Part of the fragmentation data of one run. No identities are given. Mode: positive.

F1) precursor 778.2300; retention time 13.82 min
743.0259 ... 100
505.1672 ... 23
447.1332 ... 13
504.1855 ... 13
431.1412 ... 12
373.0097 ... 12
521.1490 ... 9
371.1413 ... 9
445.0366 ... 8
741.6719 ... 7
281.0162 ... 7
429.1261 ... 7
430.1039 ... 6
355.1514 ... 6
372.0588 ... 6
357.0159 ... 6
503.0953 ... 5
356.1196 ... 5
299.1132 ... 5
389.0595 ... 5
727.2496 ... 5
283.0208 ... 4
446.1494 ... 4
519.1284 ... 4
282.0899 ... 4
297.0197 ... 4
740.8943 ... 3
341.0494 ... 3
298.1922 ... 3
391.0887 ... 2
520.3185 ... 2
343.0593 ... 2

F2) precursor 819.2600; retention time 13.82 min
283.0240 ... 100
558.4284 ... 31
375.0588 ... 20
284.0284 ... 19
536.5907 ... 12
285.1141 ... 10
537.4274 ... 7
674.9700 ... 4
761.0272 ... 4
781.7037 ... 4
459.7734 ... 4
559.4652 ... 4
591.4131 ... 3
535.5397 ... 3
576.5748 ... 2
631.2697 ... 2

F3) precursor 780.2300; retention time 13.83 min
745.0937 ... 100
744.0198 ... 17
504.9968 ... 15
507.0483 ... 13
506.0413 ... 12
373.0436 ... 11
431.0439 ... 10
447.0424 ... 8
432.0576 ... 6
449.1457 ... 6
504.1536 ... 6
374.1383 ... 5
523.0641 ... 5
433.0126 ... 5
357.0521 ... 4
372.1690 ... 4
280.9724 ... 4
374.9890 ... 4
446.0365 ... 4
371.0349 ... 4
359.0255 ... 4
521.1963 ... 4
448.1993 ... 4
283.0192 ... 3
298.9911 ... 3
522.2141 ... 3
358.1238 ... 3
391.1003 ... 3
429.9930 ... 3
297.1291 ... 3
729.2619 ... 3
355.0679 ... 2
267.0190 ... 2
356.1051 ... 2
298.0269 ... 2
520.1579 ... 2

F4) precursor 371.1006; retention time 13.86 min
285.0094 ... 100
355.0698 ... 91
266.9987 ... 87
281.0510 ... 13
299.0607 ... 7
149.0449 ... 6
268.9777 ... 5
339.0378 ... 5

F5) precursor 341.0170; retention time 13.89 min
323.3049 ... 100
305.2983 ... 40
324.8148 ... 38
326.0133 ... 16
306.2763 ... 4
322.3743 ... 4
164.1672 ... 3
241.2121 ... 3
112.1223 ... 3
192.1975 ... 3
214.2643 ... 3
228.2274 ... 2
186.1810 ... 2
221.2570 ... 2
168.1821 ... 2
256.3228 ... 2

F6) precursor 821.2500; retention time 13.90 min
375.0652 ... 100
376.1378 ... 44
469.1673 ... 36
761.6807 ... 32
803.6083 ... 31
781.2010 ... 31
449.9963 ... 30
449.0511 ... 29
758.3581 ... 26
354.7006 ... 26
808.3156 ... 24
602.3878 ... 23
632.2662 ... 21
740.0941 ... 20
621.5440 ... 19
468.2946 ... 18
806.4762 ... 18
560.5630 ... 17
559.5599 ... 16
385.1279 ... 15
377.1425 ... 15
804.8256 ... 14
767.6107 ... 14
603.2616 ... 13
297.3018 ... 13
599.5842 ... 12
735.2751 ... 10
736.1944 ... 10
779.2292 ... 10
546.3993 ... 10
655.0757 ... 9
689.0295 ... 9
451.3529 ... 7
580.9714 ... 7
687.6135 ... 6
242.1924 ... 6

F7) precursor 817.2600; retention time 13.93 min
283.0252 ... 100
535.5856 ... 38
557.5917 ... 25
688.7249 ... 14
659.4575 ... 13
784.6026 ... 11
505.3085 ... 10
775.2152 ... 8
588.6155 ... 7
356.0141 ... 7
579.2627 ... 7
447.0308 ... 6
603.1637 ... 6
667.4280 ... 5
595.2836 ... 5
479.9326 ... 4
284.1569 ... 3
370.9962 ... 3
265.3184 ... 2

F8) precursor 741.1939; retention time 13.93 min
503.0577 ... 100
429.1666 ... 45
281.0508 ... 41
299.1392 ... 22
340.9844 ... 13
355.1100 ... 10
683.3973 ... 7
415.0814 ... 6
722.5381 ... 5
723.6884 ... 5
445.2517 ... 4
681.1127 ... 4
711.7563 ... 4
519.3377 ... 4
659.2682 ... 3
221.0321 ... 3
656.1288 ... 3
359.1898 ... 3
523.5826 ... 3
501.9071 ... 3
724.6986 ... 2
684.2109 ... 2

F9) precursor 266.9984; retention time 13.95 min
266.9991 ... 100
250.9677 ... 3
251.9776 ... 1

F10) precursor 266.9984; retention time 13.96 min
249.1722 ... 100
176.1913 ... 62
252.0251 ... 43
250.9951 ... 34
129.1541 ... 32
179.0092 ... 31
109.0686 ... 28
197.1269 ... 22
177.0845 ... 22
225.1838 ... 17
137.0164 ... 15
219.1157 ... 15
102.0923 ... 14
253.0613 ... 13
167.2186 ... 13
95.1141 ... 9
148.9946 ... 8
126.1163 ... 8
211.1277 ... 8
241.1420 ... 7
153.1477 ... 6
166.1051 ... 6
239.1899 ... 5
135.0789 ... 5
250.0490 ... 4

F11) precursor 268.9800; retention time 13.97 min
268.9784 ... 100
252.9624 ... 1
186.7758 ... 1
185.8468 ... 1

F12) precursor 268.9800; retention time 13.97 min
251.2550 ... 100
198.9608 ... 32
223.2589 ... 31
241.2280 ... 27
185.1122 ... 25
191.0721 ... 24
195.2244 ... 19
213.1152 ... 19
227.2784 ... 16
175.2049 ... 15
157.0060 ... 13
215.1335 ... 13
169.1268 ... 11
250.1942 ... 10
137.1769 ... 8
107.1151 ... 6
123.0405 ... 6
237.2018 ... 4
145.1932 ... 4

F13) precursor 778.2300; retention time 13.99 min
743.0150 ... 100
505.1478 ... 18
503.0857 ... 11
372.0734 ... 10
371.0717 ... 9
373.0268 ... 8
447.0659 ... 8
445.1052 ... 7
504.0150 ... 7
430.0944 ... 7
355.2398 ... 6
281.0562 ... 6
357.0299 ... 6
741.2164 ... 5
431.1187 ... 5
726.9144 ... 5
429.2475 ... 4
446.0553 ... 4
299.0517 ... 4
298.0177 ... 4
282.1030 ... 3
283.0652 ... 3
388.9417 ... 3
743.7089 ... 3
297.1298 ... 3
356.1002 ... 2
521.1558 ... 2
391.1083 ... 2

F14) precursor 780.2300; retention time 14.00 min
745.1886 ... 100
507.1998 ... 22
505.1763 ... 19
373.1018 ... 17
744.5065 ... 17
433.1467 ... 14
506.2242 ... 12
521.1850 ... 9
448.1520 ... 7
743.3221 ... 7
504.4991 ... 7
371.1777 ... 7
432.3918 ... 7
449.1908 ... 6
503.5378 ... 5
357.2301 ... 5
431.2476 ... 5
523.0990 ... 4
374.9885 ... 4
372.1574 ... 4
391.0356 ... 4
297.0979 ... 3
374.0634 ... 3
445.1309 ... 3
301.0779 ... 3
358.1747 ... 3
298.8775 ... 3
283.0617 ... 3
268.9675 ... 2
356.0343 ... 2

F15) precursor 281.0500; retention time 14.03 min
207.0814 ... 100
263.0973 ... 54
206.1478 ... 41
205.1830 ... 24
264.0247 ... 16
223.0218 ... 16
244.9993 ... 13
267.9647 ... 13
195.2163 ... 13
236.1174 ... 11
156.0908 ... 8
221.2079 ... 8
148.9375 ... 7
235.2184 ... 6
169.0519 ... 6
242.9620 ... 5
210.2660 ... 4
225.1965 ... 4
267.0004 ... 4
126.9012 ... 3
109.1359 ... 3
180.1336 ... 3
150.1635 ... 3
240.1254 ... 3
246.1962 ... 3

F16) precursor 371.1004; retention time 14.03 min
285.0094 ... 100
355.0699 ... 96
266.9987 ... 95
281.0508 ... 14
149.0446 ... 8
299.0631 ... 5
339.0359 ... 4
268.9802 ... 4

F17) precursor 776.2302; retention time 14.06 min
741.1320 ... 100
503.0292 ... 52
370.9851 ... 29
740.2907 ... 27
445.0103 ... 24
429.0936 ... 18
519.0953 ... 17
281.0379 ... 16
355.0035 ... 13
297.0047 ... 8
389.1162 ... 8
725.1057 ... 6
299.1094 ... 5
266.9884 ... 4
341.1059 ... 3
738.8439 ... 3
223.0531 ... 3

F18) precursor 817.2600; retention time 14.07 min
282.9460 ... 100
557.4103 ... 25
535.6093 ... 23
800.6672 ... 9
781.6636 ... 7
418.7177 ... 7
735.2986 ... 7
745.4424 ... 4
799.5663 ... 4
623.5007 ... 4
609.3079 ... 4
731.8650 ... 4
669.1278 ... 4
713.3179 ... 4
661.0258 ... 3
547.3917 ... 3
409.3336 ... 3
759.8204 ... 3
787.6511 ... 3
462.2645 ... 3
772.9303 ... 3
479.2469 ... 2
615.3672 ... 2
790.9922 ... 2

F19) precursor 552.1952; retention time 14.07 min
355.0697 ... 100
223.0635 ... 59
281.0515 ... 48
266.9982 ... 22
285.0092 ... 21
299.0609 ... 20
221.0841 ... 20
341.0173 ... 18
225.0439 ... 17
359.0273 ... 14
207.0340 ... 8
164.9218 ... 6
211.0899 ... 4
514.5640 ... 4
237.1844 ... 4
163.8097 ... 3

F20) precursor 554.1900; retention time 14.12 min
357.0668 ... 100
223.0643 ... 38
355.0681 ... 36
283.0475 ... 30
191.1074 ... 22
225.0603 ... 20
406.4536 ... 14
377.7213 ... 13
361.0083 ... 13
92.1158 ... 12
360.9821 ... 12
280.8527 ... 12
220.9489 ... 12

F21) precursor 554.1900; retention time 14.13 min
373.0809 ... 100
447.1281 ... 54
371.0675 ... 36
372.1111 ... 28
446.2625 ... 11
536.4529 ... 6
445.1705 ... 6
537.3126 ... 6
221.0860 ... 5
223.1453 ... 4
357.1831 ... 4
373.7773 ... 3
535.7992 ... 2

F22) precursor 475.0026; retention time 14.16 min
458.8584 ... 100
459.9579 ... 87
457.3156 ... 53
417.1678 ... 32
456.2978 ... 19
418.2100 ... 17
419.1928 ... 16
414.9904 ... 16
390.4425 ... 16
357.1580 ... 13
439.0356 ... 12
415.9661 ... 8
358.1475 ... 8
423.1126 ... 7
233.2896 ... 6
327.1519 ... 6
405.2386 ... 6
433.5314 ... 6
432.7813 ... 6
411.9060 ... 5
186.0427 ... 5
140.1082 ... 5
429.4611 ... 4
303.2431 ... 4
362.2902 ... 4
218.7992 ... 4
289.1751 ... 4
317.0483 ... 4
338.2378 ... 4
339.3666 ... 3
123.0533 ... 3
404.2495 ... 3
380.7818 ... 3
193.2207 ... 3
315.2607 ... 3
395.0727 ... 3

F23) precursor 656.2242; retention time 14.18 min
355.0697 ... 100
281.0513 ... 25
341.0179 ... 19
285.0093 ... 15
266.9982 ... 14
359.0294 ... 11
299.0611 ... 11
221.0845 ... 11
223.0630 ... 11
149.0438 ... 5
474.9870 ... 4
400.9853 ... 4
307.0389 ... 3
175.9603 ... 3
116.1032 ... 2

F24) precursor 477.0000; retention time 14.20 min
477.0016 ... 100
460.9695 ... 11
459.9706 ... 5
450.1585 ... 3
474.9840 ... 2
143.1012 ... 2
272.2546 ... 2
464.6734 ... 2
92.0236 ... 2
150.1607 ... 2

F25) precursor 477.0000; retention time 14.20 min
477.0014 ... 100
459.3504 ... 69
460.9764 ... 20
460.2541 ... 18
357.3063 ... 11
440.9467 ... 8
462.0788 ... 7
269.3075 ... 6
458.3306 ... 5
421.3681 ... 5
392.9778 ... 5
259.2708 ... 5
377.4498 ... 5
446.2092 ... 4
468.9564 ... 4
414.1694 ... 4
418.5048 ... 4
435.4338 ... 3
454.0579 ... 3
413.2715 ... 3
392.1419 ... 3
361.7661 ... 3
360.3983 ... 3
123.0730 ... 3
403.4037 ... 3
429.1110 ... 2
419.1270 ... 2
209.0967 ... 2
164.9451 ... 2
331.4000 ... 2
401.1946 ... 2
395.7523 ... 2
149.1857 ... 2
318.1520 ... 2
235.2521 ... 1
449.2948 ... 1

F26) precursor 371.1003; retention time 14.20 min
285.0092 ... 100
355.0696 ... 99
266.9986 ... 84
281.0506 ... 14
149.0446 ... 7
314.3135 ... 6
268.9784 ... 4
299.0612 ... 4
95.0850 ... 3
109.1006 ... 3
339.0397 ... 3

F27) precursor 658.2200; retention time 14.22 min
595.0505 ... 100
357.1105 ... 17
373.0739 ... 13
447.0426 ... 11
355.2082 ... 9
356.1652 ... 7
371.0363 ... 6
579.0695 ... 5
593.4261 ... 5
372.1499 ... 4
446.2784 ... 3
641.5264 ... 3
223.1136 ... 2
445.1179 ... 2
623.3257 ... 2

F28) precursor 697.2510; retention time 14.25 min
636.9649 ... 100
638.9977 ... 87
612.0345 ... 57
679.5978 ... 50
661.1556 ... 47
680.5834 ... 47
637.9249 ... 36
613.0849 ... 33
640.0301 ... 28
575.4640 ... 26
641.4528 ... 25
678.8713 ... 23
581.3658 ... 21
595.8198 ... 17
653.5063 ... 17
609.0875 ... 16
615.3230 ... 15
311.3547 ... 15
658.6666 ... 14
634.0528 ... 14
599.3557 ... 11
475.3705 ... 11
579.0939 ... 11
655.3877 ... 10
659.3312 ... 9
458.2954 ... 9
681.7850 ... 9
635.2047 ... 9
371.2714 ... 8
610.0594 ... 8
537.7036 ... 8
221.1862 ... 7
667.4349 ... 7
583.4316 ... 7
613.9394 ... 7
227.2100 ... 7

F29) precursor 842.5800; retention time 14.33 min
784.2639 ... 100
757.2679 ... 90
823.6434 ... 67
824.5957 ... 66
786.5297 ... 59
758.0537 ... 43
781.8242 ... 41
825.5781 ... 35
785.0023 ... 34
802.1719 ... 34
702.4578 ... 33
782.9187 ... 32
724.5493 ... 32
798.8419 ... 29
774.2979 ... 26
748.6027 ... 26
796.7472 ... 24
806.3573 ... 23
795.6095 ... 21
387.0738 ... 20
728.2195 ... 19
575.0287 ... 19
548.7007 ... 18
804.8821 ... 17
690.9969 ... 17
779.9279 ... 17
671.6963 ... 17
807.4532 ... 16
643.6019 ... 15
561.2377 ... 15
464.4668 ... 14
699.5657 ... 14
631.7072 ... 14
586.3206 ... 13
765.8467 ... 13
500.2305 ... 12

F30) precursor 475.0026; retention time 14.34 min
457.4413 ... 100
416.9076 ... 79
418.0569 ... 74
415.0776 ... 71
419.3330 ... 61
458.8661 ... 57
456.6844 ... 52
459.8785 ... 39
389.9724 ... 23
405.2546 ... 23
432.9825 ... 20
439.2813 ... 19
390.9300 ... 19
444.6955 ... 17
437.1194 ... 17
335.2665 ... 17
429.4311 ... 17
317.3010 ... 16
438.4372 ... 16
357.2124 ... 15
440.1133 ... 14
355.3572 ... 13
359.3501 ... 13
414.1834 ... 13
445.8357 ... 13
449.8928 ... 12
307.2236 ... 12
415.7281 ... 12
363.2496 ... 12
463.0071 ... 12
252.1565 ... 11
430.4490 ... 11
443.6593 ... 11
431.0638 ... 11
177.1512 ... 10
345.2926 ... 9

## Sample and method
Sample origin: Homo sapiens
Acquired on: LTQ Velos ETD
This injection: clinical group: reference population (no known metabolic disease); material: cerebrospinal fluid; method: lipidomics LC-MS/MS positive mode
Title: Undiagnosed Disease Network Study Results, CSF lipidomics and metabolomics
